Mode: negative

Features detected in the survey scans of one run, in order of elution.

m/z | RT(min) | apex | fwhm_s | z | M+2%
165.054 | 3.98 | 1.2e1 | 3 | - | -
325.094 | 3.99 | 3.8e1 | 3 | - | -
427.099 | 3.99 | 3.6e1 | 5 | - | -
428.004 | 3.99 | 3.6e1 | 4 | - | -
535.995 | 3.99 | 3.4e1 | 2 | - | -
917.270 | 3.99 | 2.1e1 | 5 | - | -
771.230 | 3.99 | 1.9e1 | 4 | - | -
422.053 | 3.99 | 1.5e1 | 6 | - | -
357.136 | 4.00 | 3.7e1 | 3 | - | -
265.074 | 4.00 | 3.6e1 | 3 | - | -
121.031 | 4.00 | 3.2e1 | 2 | - | -
531.041 | 4.00 | 2.8e1 | 5 | - | -
723.123 | 4.00 | 2.5e1 | 3 | - | -
693.134 | 4.00 | 2.2e1 | 4 | - | -
858.308 | 4.02 | 1.1e1 | 6 | - | -
841.306 | 4.03 | 3.8e1 | 3 | - | -
421.168 | 4.03 | 3.3e1 | 2 | - | -
161.048 | 4.03 | 2.9e1 | 3 | - | -
153.095 | 4.03 | 3.0e1 | 3 | - | -
813.318 | 4.03 | 2.6e1 | 4 | - | -
101.027 | 4.03 | 1.1e1 | 4 | - | -
117.934 | 4.03 | 9.9e0 | 5 | - | -
352.107 | 4.04 | 5.9e1 | 3 | - | -
552.179 | 4.04 | 5.5e1 | 5 | - | -
973.361 | 4.04 | 5.0e1 | 3 | - | -
137.011 | 4.04 | 4.4e1 | 13 | - | -
651.089 | 4.04 | 3.6e1 | 3 | - | -
975.361 | 4.04 | 1.6e1 | 4 | - | -
447.050 | 4.05 | 3.2e1 | 5 | - | -
341.112 | 4.05 | 1.3e1 | 4 | - | -
468.001 | 4.06 | 3.1e1 | 3 | - | -
423.004 | 4.06 | 7.1e0 | 3 | - | -
460.132 | 4.07 | 3.3e1 | 4 | - | -
879.324 | 4.08 | 2.7e1 | 5 | - | -
787.189 | 4.08 | 1.1e1 | 4 | - | -
112.986 | 4.08 | 7.1e0 | 8 | - | -
681.247 | 4.10 | 2.1e1 | 4 | - | -
673.195 | 4.10 | 1.4e1 | 2 | - | -
103.921 | 4.11 | 1.0e1 | 3 | - | -
855.141 | 4.11 | 8.1e0 | 4 | - | -
206.972 | 4.12 | 1.3e1 | 6 | - | -
536.187 | 4.12 | 9.1e0 | 3 | - | -
829.280 | 4.12 | 5.1e0 | 4 | - | -
760.215 | 4.12 | 4.1e0 | 6 | - | -
811.295 | 4.13 | 8.1e0 | 6 | - | -
551.174 | 4.14 | 3.9e1 | 9 | - | -
371.115 | 4.14 | 2.2e1 | 3 | - | -
173.878 | 4.14 | 8.1e0 | 7 | - | -
118.995 | 4.14 | 8.1e0 | 7 | - | -
931.249 | 4.14 | 5.0e1 | 3 | - | -
477.057 | 4.14 | 4.1e1 | 2 | - | -
190.933 | 4.14 | 8.1e0 | 5 | - | -
959.377 | 4.15 | 5.8e1 | 4 | - | -
1003.362 | 4.15 | 4.7e1 | 3 | - | -
433.214 | 4.15 | 1.3e1 | 3 | - | -
134.988 | 4.15 | 1.2e1 | 10 | - | -
1341.327 | 4.16 | 2.8e1 | 3 | - | -
648.666 | 4.16 | 1.8e1 | 4 | - | -
784.141 | 4.16 | 1.3e1 | 10 | - | -
667.158 | 4.16 | 8.1e0 | 6 | - | -
655.235 | 4.17 | 2.7e1 | 3 | - | -
973.355 | 4.17 | 2.2e1 | 5 | - | -
262.862 | 4.17 | 6.9e0 | 7 | - | -
115.922 | 4.18 | 1.2e1 | 9 | - | -
353.125 | 4.18 | 9.2e0 | 4 | - | -
137.012 | 4.19 | 5.1e1 | 13 | - | -
912.292 | 4.19 | 5.1e0 | 4 | - | -
372.050 | 4.19 | 2.6e1 | 8 | - | -
404.094 | 4.20 | 4.4e1 | 3 | - | -
563.096 | 4.20 | 1.8e1 | 4 | - | -
133.015 | 4.20 | 1.3e1 | 5 | - | -
786.140 | 4.20 | 7.1e0 | 3 | - | -
769.207 | 4.21 | 4.5e1 | 3 | - | -
209.049 | 4.21 | 4.3e1 | 3 | - | -
183.017 | 4.21 | 1.6e1 | 10 | - | -
100.936 | 4.22 | 1.0e1 | 5 | - | -
181.020 | 4.23 | 1.4e1 | 3 | - | -
1075.400 | 4.24 | 1.2e1 | 4 | - | -
747.253 | 4.25 | 2.1e1 | 6 | - | -
206.972 | 4.25 | 1.2e1 | 4 | - | -
178.980 | 4.25 | 8.1e0 | 5 | - | -
117.935 | 4.27 | 9.1e0 | 5 | - | -
116.052 | 4.28 | 2.0e1 | 3 | - | -
232.060 | 4.28 | 1.5e1 | 3 | - | -
421.048 | 4.29 | 6.6e1 | 3 | - | -
777.136 | 4.29 | 6.4e1 | 3 | - | -
161.048 | 4.29 | 5.9e1 | 3 | - | -
611.146 | 4.29 | 2.9e1 | 5 | - | -
337.051 | 4.29 | 1.8e1 | 3 | - | -
784.156 | 4.29 | 1.4e1 | 5 | - | -
335.046 | 4.30 | 5.5e1 | 3 | 1 | -
101.026 | 4.30 | 5.2e1 | 3 | - | -
996.264 | 4.30 | 3.5e1 | 4 | - | -
113.026 | 4.30 | 3.1e1 | 4 | - | -
668.189 | 4.30 | 2.8e1 | 3 | - | -
416.050 | 4.30 | 1.3e1 | 3 | - | -
751.063 | 4.30 | 1.1e1 | 5 | - | -
432.192 | 4.31 | 6.1e0 | 5 | - | -
121.032 | 4.31 | 5.1e0 | 4 | - | -
100.934 | 4.32 | 7.1e0 | 3 | - | -
